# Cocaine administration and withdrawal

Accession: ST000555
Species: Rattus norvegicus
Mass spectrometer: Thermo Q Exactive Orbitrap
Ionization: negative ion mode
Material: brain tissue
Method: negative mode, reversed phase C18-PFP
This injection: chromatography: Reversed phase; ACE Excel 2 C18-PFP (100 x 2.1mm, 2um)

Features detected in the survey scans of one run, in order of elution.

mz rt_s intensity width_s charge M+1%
259.0 35 1.4e5 3 - -
147.0 35 2.1e6 2 1 6
171.0 35 5.7e5 2 1 4
129.0 35 4.0e5 3 1 7
356.9 35 1.3e5 2 - -
103.1 35 1.1e5 3 - -
133.0 35 1.1e5 3 1 5
454.7 35 8.8e4 2 - -
343.0 35 7.8e4 2 1 10
101.0 35 6.9e4 2 - -
117.0 35 6.8e4 2 - -
440.7 35 6.1e4 2 - -
115.0 35 5.3e4 3 - -
586.5 35 4.6e4 2 - -
85.1 35 4.5e4 2 - -
96.9 36 1.1e6 2 1 0
292.9 36 7.4e5 2 - -
268.9 36 5.0e5 2 1 5
366.8 36 3.6e5 2 - -
390.8 36 3.1e5 2 - -
300.0 36 1.8e5 2 1 15
397.9 36 1.5e5 2 - -
488.6 36 1.3e5 2 - -
464.5 36 1.2e5 2 - -
495.7 36 1.0e5 2 1 18
245.0 36 9.6e4 2 - -
87.0 36 8.1e4 3 - -
176.9 36 7.2e4 2 - -
161.1 36 5.3e4 2 - -
390.2 36 4.9e4 2 - -
562.6 36 4.4e4 2 1 6
174.1 36 7.8e4 2 1 8
528.6 36 5.3e4 3 1 29
188.1 36 4.7e4 2 - -
531.6 36 4.3e4 2 - -
430.8 36 2.4e5 2 - -
243.9 36 2.0e5 2 - -
387.0 36 7.9e4 2 - -
504.8 36 4.8e4 2 - -
333.1 37 2.4e6 2 1 10
146.1 37 1.6e6 2 - -
258.1 37 2.3e5 2 - -
102.0 37 1.6e5 2 - -
289.1 37 1.3e5 2 - -
132.0 37 1.3e5 2 - -
399.1 37 9.5e4 3 - -
128.1 37 7.5e4 2 - -
666.9 37 6.6e4 2 1 33
591.8 37 5.0e4 2 1 37
218.1 37 4.6e4 2 - -
140.0 37 4.3e4 2 - -
241.1 37 4.2e4 2 - -
193.1 37 3.8e4 2 - -
195.0 37 2.7e6 2 1 6
392.0 37 4.2e4 2 - -
165.0 38 2.7e5 2 1 5
135.0 38 1.3e5 2 - -
606.0 38 5.3e4 2 - -
217.1 38 4.5e4 2 - -
271.1 38 3.9e4 2 - -
245.0 38 1.7e5 2 1 11
236.1 38 7.3e4 2 - -
361.1 38 4.5e4 6 - -
319.9 38 4.3e4 2 - -
89.0 39 1.7e6 2 1 4
88.1 39 4.6e5 2 - -
104.0 39 2.0e5 2 - -
377.0 39 4.7e4 2 - -
183.1 39 4.4e4 4 - -
350.6 39 4.1e4 2 - -
188.1 39 3.9e4 3 - -
214.0 39 8.6e5 2 1 10
124.0 39 4.9e5 4 1 7
284.1 39 5.7e4 3 - -
291.1 39 5.3e4 3 - -
311.0 39 4.6e4 2 - -
742.9 39 4.1e4 4 1 72
400.0 39 4.0e4 3 - -
118.0 39 8.2e5 2 - -
298.1 39 2.6e5 4 1 19
305.1 39 2.4e5 2 1 24
145.1 39 1.4e5 3 - -
268.0 39 1.1e5 2 - -
393.9 39 1.1e5 2 1 27
401.0 39 9.1e4 2 1 38
318.0 39 8.7e4 3 1 25
269.1 39 8.6e4 2 - -
304.1 39 7.7e4 2 - -
275.1 39 7.2e4 2 - -
276.2 39 6.7e4 2 - -
267.0 39 4.5e4 5 - -
332.2 40 1.4e5 2 - -
117.1 40 7.6e4 3 - -
358.4 40 7.2e4 2 - -
286.1 40 7.1e4 3 - -
184.1 40 7.1e4 2 - -
404.1 40 7.0e4 3 1 36
435.9 40 4.2e4 4 - -
443.0 40 4.0e4 3 - -
280.0 40 4.0e4 3 - -
